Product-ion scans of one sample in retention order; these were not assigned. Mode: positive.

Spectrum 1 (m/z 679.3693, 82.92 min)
181.017,9 297.350,14 300.121,14 313.303,15 315.338,15 359.324,13
387.330,15 439.440,10 442.349,10 517.502,11 536.486,11 595.443,16
619.361,24 621.328,11 629.472,9 649.040,11 661.568,98 662.517,100

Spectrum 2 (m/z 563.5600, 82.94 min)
151.175,18 209.237,15 219.276,29 237.196,62 251.264,28 255.284,31
265.229,28 269.279,19 293.256,92 313.325,31 327.388,18 401.074,15
475.500,20 503.479,14 504.425,19 507.488,28 545.600,100 546.832,79

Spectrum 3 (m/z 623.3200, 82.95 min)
117.011,68 147.118,25 148.122,15 159.022,13 215.143,10 223.054,22
224.057,15 244.999,20 271.207,17 272.210,21 273.215,12 280.121,12
314.928,16 433.157,31 434.161,55 435.163,39 511.191,11 623.322,100

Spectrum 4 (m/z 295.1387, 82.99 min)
99.100,7 123.148,8 182.923,9 190.117,6 191.034,7 191.936,6
192.936,5 206.985,7 220.078,8 221.132,12 225.038,7 235.091,15
236.939,16 252.065,10 253.104,19 265.113,11 277.196,100 278.182,11

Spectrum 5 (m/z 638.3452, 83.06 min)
393.088,8 394.092,8 525.185,8 526.187,30 581.247,14 582.250,100

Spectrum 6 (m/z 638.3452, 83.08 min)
581.328,14 582.281,100 583.250,5 621.410,13

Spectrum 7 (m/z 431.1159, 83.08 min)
98.985,100 208.955,10 316.927,11 413.079,18

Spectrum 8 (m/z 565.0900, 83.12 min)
271.204,9 279.104,10 281.298,24 282.291,6 309.330,25 328.893,5
335.206,16 371.056,47 453.172,6 509.156,100 547.192,21 548.177,19

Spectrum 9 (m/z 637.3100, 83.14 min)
393.089,5 525.183,18 581.247,100 637.309,39

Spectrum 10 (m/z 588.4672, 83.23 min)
142.116,40 189.230,9 267.050,10 281.182,8 323.354,7 339.197,10
346.382,8 351.321,10 415.245,8 434.263,10 476.458,10 477.319,7
528.467,11 530.570,9 547.579,7 556.912,9 570.534,100 571.517,55

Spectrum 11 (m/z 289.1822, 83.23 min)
98.985,13 106.087,16 110.905,6 116.910,19 121.029,11 125.001,15
132.905,8 134.058,6 144.942,10 162.974,8 170.101,6 172.973,78
174.916,100 175.932,11 197.127,7 218.276,6 238.140,6 271.285,6

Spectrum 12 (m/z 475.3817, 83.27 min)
136.889,11 141.086,47 148.940,30 155.176,56 168.859,21 271.217,22
275.297,17 289.206,82 303.309,19 307.248,11 317.265,28 321.299,21
419.397,40 431.242,25 437.345,13 441.206,10 457.464,100 458.300,14

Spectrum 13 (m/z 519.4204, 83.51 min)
121.119,9 122.103,8 174.138,8 199.113,8 223.273,21 241.292,13
283.191,10 311.666,16 347.327,10 348.189,9 373.020,8 461.263,14
462.350,8 463.514,8 483.582,12 501.531,100 502.396,33 503.394,22

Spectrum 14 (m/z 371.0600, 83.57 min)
146.990,5 195.028,20 241.061,5 259.146,17 294.955,10 310.926,8
328.952,100 352.989,18 355.050,15

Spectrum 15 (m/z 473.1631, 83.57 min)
116.969,19 147.121,6 189.835,6 195.037,100 224.011,6 237.084,37
306.861,7 375.851,6 429.317,7

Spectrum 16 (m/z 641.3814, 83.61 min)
194.962,100 267.297,16 271.944,12 283.265,8 311.329,10 353.346,9
359.291,8 447.277,15 448.383,8 451.303,8 522.386,8 526.413,9
555.277,13 566.605,9 582.288,11 585.433,18 623.494,50 624.417,63

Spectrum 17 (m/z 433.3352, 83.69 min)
98.985,44 120.106,4 147.118,6 149.024,100 208.955,7 210.951,9
223.966,4 244.999,12 321.033,7 377.094,14

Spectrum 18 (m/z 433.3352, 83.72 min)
99.058,16 127.036,58 141.090,71 149.012,21 275.113,72 289.068,100
293.232,18 307.198,21 320.917,33 321.936,6 322.963,20 377.126,10
397.367,5 415.208,17 416.274,18 433.331,22

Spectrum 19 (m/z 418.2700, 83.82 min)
164.983,17 182.123,17 232.785,39 251.080,14 255.085,12 265.222,16
284.157,15 305.932,26 329.235,12 336.099,13 358.251,31 360.110,11
361.226,20 362.266,48 376.187,14 383.306,14 400.242,69 401.336,100

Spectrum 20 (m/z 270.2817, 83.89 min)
158.132,100 196.155,4 252.167,25 253.217,14

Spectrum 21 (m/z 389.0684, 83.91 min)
136.992,7 150.095,7 184.229,6 209.101,10 221.268,5 279.221,6
283.121,6 300.257,8 305.278,8 317.207,9 329.296,21 331.252,11
332.965,22 339.379,7 348.287,8 353.289,14 371.070,100 372.085,57

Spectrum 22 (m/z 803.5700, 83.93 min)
219.145,100 220.275,66 221.210,7 365.146,7 413.328,7 546.483,6
589.476,7 609.155,7 709.435,17 719.592,7 733.796,8 743.841,18
759.231,11 767.323,12 768.476,8 785.181,22 785.827,15 786.656,46

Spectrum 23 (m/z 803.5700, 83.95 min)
203.014,6 219.135,100 220.134,52 221.034,24 313.257,5 462.389,5
545.482,10 560.797,8 562.028,6 603.614,6 729.263,14 743.662,7
745.430,5 759.705,7 775.970,9 784.063,6 785.546,70 786.527,65

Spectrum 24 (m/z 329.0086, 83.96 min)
98.985,91 116.969,20 174.993,16 176.990,5 184.858,4 195.037,100
268.265,35 268.952,15 310.997,5

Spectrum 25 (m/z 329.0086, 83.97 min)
175.034,12 177.060,6 195.033,11 250.996,33 253.012,100 270.241,5
283.252,7 311.062,52

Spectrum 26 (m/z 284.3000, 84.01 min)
139.153,4 158.159,14 214.196,4 247.311,6 249.254,60 256.221,11
266.236,25 267.242,100

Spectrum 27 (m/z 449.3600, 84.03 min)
99.079,19 141.103,67 142.037,66 143.078,28 150.061,8 166.803,5
289.082,34 290.105,100 291.136,98 307.273,12 308.084,29 309.219,29
351.343,6 389.300,9 393.142,5 414.170,6 431.212,34 432.335,22

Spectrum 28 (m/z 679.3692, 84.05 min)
282.348,17 286.164,11 313.225,13 315.343,12 332.378,11 367.766,11
383.276,11 396.441,22 485.288,23 489.362,16 495.407,26 549.571,16
619.525,32 620.620,13 623.585,31 649.631,25 661.670,96 662.632,100

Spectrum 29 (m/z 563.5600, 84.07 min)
209.092,15 215.128,13 219.150,15 237.223,40 251.181,13 281.264,13
282.238,100 293.199,33 307.309,16 325.287,19 327.336,33 341.256,17
365.372,10 437.671,10 504.562,11 507.451,12 545.383,57 546.909,75

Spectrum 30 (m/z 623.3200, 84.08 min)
117.011,86 147.118,30 148.122,15 215.146,13 223.053,22 224.057,14
244.999,24 271.207,19 272.212,28 273.216,21 279.117,15 314.926,18
378.098,13 433.155,37 434.160,66 435.162,48 511.196,18 623.321,100

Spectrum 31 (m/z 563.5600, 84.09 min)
237.136,45 255.278,62 265.062,13 269.299,15 282.324,100 283.187,13
293.142,37 299.252,22 313.339,15 325.310,21 327.321,28 431.416,13
475.061,16 503.324,24 507.447,38 527.683,13 545.478,96 546.816,80

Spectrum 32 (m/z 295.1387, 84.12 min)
141.149,7 143.182,8 151.151,7 176.177,5 191.073,10 203.155,6
211.049,5 223.282,4 235.144,17 237.173,16 249.168,4 253.188,13
254.133,5 259.280,11 277.276,100 278.220,8

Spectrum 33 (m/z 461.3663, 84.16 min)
83.077,6 99.080,43 113.150,5 141.132,60 149.118,12 155.078,45
288.298,6 289.167,100 303.100,95 307.219,28 321.177,30 443.341,13
444.200,5

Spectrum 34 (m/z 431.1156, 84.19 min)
98.985,100 195.036,5 208.954,19 210.952,11 316.928,10 361.030,4
413.079,25

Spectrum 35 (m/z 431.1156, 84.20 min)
209.019,8 211.048,10 237.112,81 291.238,5 307.272,5 313.046,4
318.914,49 320.912,100 342.090,5 343.100,21 370.252,6 371.228,12
375.267,34 413.224,69 414.318,10

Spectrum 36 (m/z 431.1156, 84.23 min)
208.959,9 211.026,13 237.034,100 267.153,5 308.048,4 317.303,5
318.879,49 319.945,11 320.937,91 343.048,21 344.255,6 371.218,11
372.338,7 375.150,39 413.186,81 414.187,20

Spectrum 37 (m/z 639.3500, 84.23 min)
394.095,6 433.157,7 451.127,5 453.263,5 490.023,7 526.186,8
527.189,31 582.248,19 583.253,100 591.356,7 610.069,5

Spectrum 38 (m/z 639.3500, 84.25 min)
582.311,25 583.253,100 621.252,11 622.386,27

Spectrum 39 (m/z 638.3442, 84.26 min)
393.089,8 394.093,7 525.183,8 526.186,27 581.246,14 582.250,100

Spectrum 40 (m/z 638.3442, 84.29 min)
581.314,12 582.294,100 583.349,4 621.476,11

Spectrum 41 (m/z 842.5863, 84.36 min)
403.285,49 457.263,48 471.347,54 509.354,64 513.151,58 561.290,57
585.606,86 587.661,86 591.538,55 661.794,59 688.338,56 702.964,68
740.643,48 786.795,73 801.234,94 816.235,94 823.807,71 825.645,100

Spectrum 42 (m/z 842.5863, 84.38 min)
184.055,28 239.175,25 521.424,26 551.917,60 585.628,58 587.993,47
698.529,26 701.531,33 716.770,47 723.990,35 782.322,53 784.431,42
786.202,40 795.698,86 823.931,81 824.740,100 825.792,92 826.649,26

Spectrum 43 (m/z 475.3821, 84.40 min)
141.156,21 149.028,22 167.111,12 219.253,17 253.180,15 289.033,82
303.067,51 307.231,49 317.135,100 321.343,56 334.941,17 415.239,16
429.491,15 433.502,22 441.768,17 457.468,71 458.313,33 465.962,16

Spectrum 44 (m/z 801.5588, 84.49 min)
202.994,7 219.077,100 560.242,4 728.535,9 783.860,11 784.519,25

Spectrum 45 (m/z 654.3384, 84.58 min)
593.676,5 598.278,6 599.459,4 636.411,13 637.331,100

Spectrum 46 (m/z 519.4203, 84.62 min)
149.083,13 177.186,20 227.234,15 233.296,17 255.152,11 257.224,16
283.265,39 305.207,13 309.020,22 319.384,16 367.264,12 393.298,13
415.286,13 445.499,28 459.413,21 477.847,13 501.440,100 503.301,22

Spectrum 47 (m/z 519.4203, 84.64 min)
283.296,26 293.291,9 311.363,15 320.242,13 327.282,14 402.455,9
408.325,10 453.538,13 459.379,28 460.126,28 461.536,19 464.145,13
473.513,14 484.473,18 498.489,10 501.484,100 502.542,48 503.430,26

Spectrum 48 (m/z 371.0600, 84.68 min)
116.969,13 195.038,100 268.952,8 310.999,11 329.010,14 353.047,5
371.057,8

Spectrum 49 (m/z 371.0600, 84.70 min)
128.984,5 147.091,6 195.004,20 259.124,17 295.081,11 310.994,8
329.018,100 353.076,17 355.109,18

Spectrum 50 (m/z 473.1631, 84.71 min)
116.969,26 182.984,5 195.038,100 206.758,6 210.119,5 236.190,6
237.085,36 255.184,7 333.398,6 383.350,6 445.390,6 459.006,6

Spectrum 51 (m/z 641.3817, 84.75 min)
195.052,100 255.218,15 267.102,14 283.352,17 385.442,17 397.170,16
435.359,26 458.455,16 475.503,16 483.317,38 503.539,18 509.414,17
529.564,22 556.211,15 605.724,22 622.725,17 624.018,86 624.730,94

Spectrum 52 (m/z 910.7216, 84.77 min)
221.112,19 294.154,33 516.216,40 552.136,40 620.529,27 644.761,32
647.432,27 683.558,37 691.774,71 722.870,32 752.639,63 825.992,100
827.348,25 850.666,11 867.120,15 876.052,80 892.769,24

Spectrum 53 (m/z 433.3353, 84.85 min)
85.109,49 127.052,66 141.071,81 149.060,19 208.952,10 210.999,12
275.059,100 289.229,100 293.168,38 307.156,31 318.932,12 320.907,95
321.852,7 322.961,89 324.051,6 377.040,15 415.314,16 416.395,15

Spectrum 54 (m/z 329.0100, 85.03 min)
98.985,80 116.969,10 174.993,22 176.990,10 195.038,100 252.999,4
268.266,27 268.952,15 310.999,9 329.013,4

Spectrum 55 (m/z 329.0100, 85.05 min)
175.061,9 177.074,7 195.202,7 250.980,54 253.016,100 255.222,4
268.301,40 269.203,6 293.185,5 311.052,46

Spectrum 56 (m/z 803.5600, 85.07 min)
204.116,13 219.128,100 220.073,82 352.345,8 478.264,7 480.376,7
482.538,8 505.229,11 635.706,8 701.542,9 709.282,32 713.395,16
728.658,9 730.600,12 746.615,7 767.939,19 785.384,27 786.384,37

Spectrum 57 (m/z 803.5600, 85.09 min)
219.192,100 220.226,73 221.193,19 266.036,13 423.348,8 549.714,7
562.180,11 577.137,8 633.666,9 674.072,9 714.636,8 728.624,8
730.676,21 751.010,8 767.892,24 773.972,9 784.816,20 786.557,100

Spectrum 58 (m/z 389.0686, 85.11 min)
135.020,6 137.002,11 149.026,7 192.024,5 277.208,8 283.340,6
304.014,7 325.061,8 329.198,8 331.293,13 345.220,10 347.259,16
354.246,6 355.229,6 356.770,6 370.223,12 371.138,100 372.213,43

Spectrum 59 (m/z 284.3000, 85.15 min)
127.159,4 158.125,17 172.181,4 214.267,5 247.291,8 249.266,55
266.252,33 267.256,100

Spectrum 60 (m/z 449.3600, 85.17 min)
99.137,27 141.084,73 142.115,60 143.161,21 149.137,9 150.110,5
289.090,42 290.211,83 291.213,100 308.222,28 309.196,29 389.299,8
406.411,5 413.476,5 431.520,33 432.464,8

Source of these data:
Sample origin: Mus musculus
MS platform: LTQ Orbitrap Velos
Preparation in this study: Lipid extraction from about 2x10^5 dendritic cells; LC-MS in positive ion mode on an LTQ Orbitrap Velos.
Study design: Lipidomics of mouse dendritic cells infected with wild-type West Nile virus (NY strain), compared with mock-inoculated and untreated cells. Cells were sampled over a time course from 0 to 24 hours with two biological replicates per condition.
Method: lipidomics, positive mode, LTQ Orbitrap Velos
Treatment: mock inoculum
Material: dendritic cells
Time: 4 h
Title: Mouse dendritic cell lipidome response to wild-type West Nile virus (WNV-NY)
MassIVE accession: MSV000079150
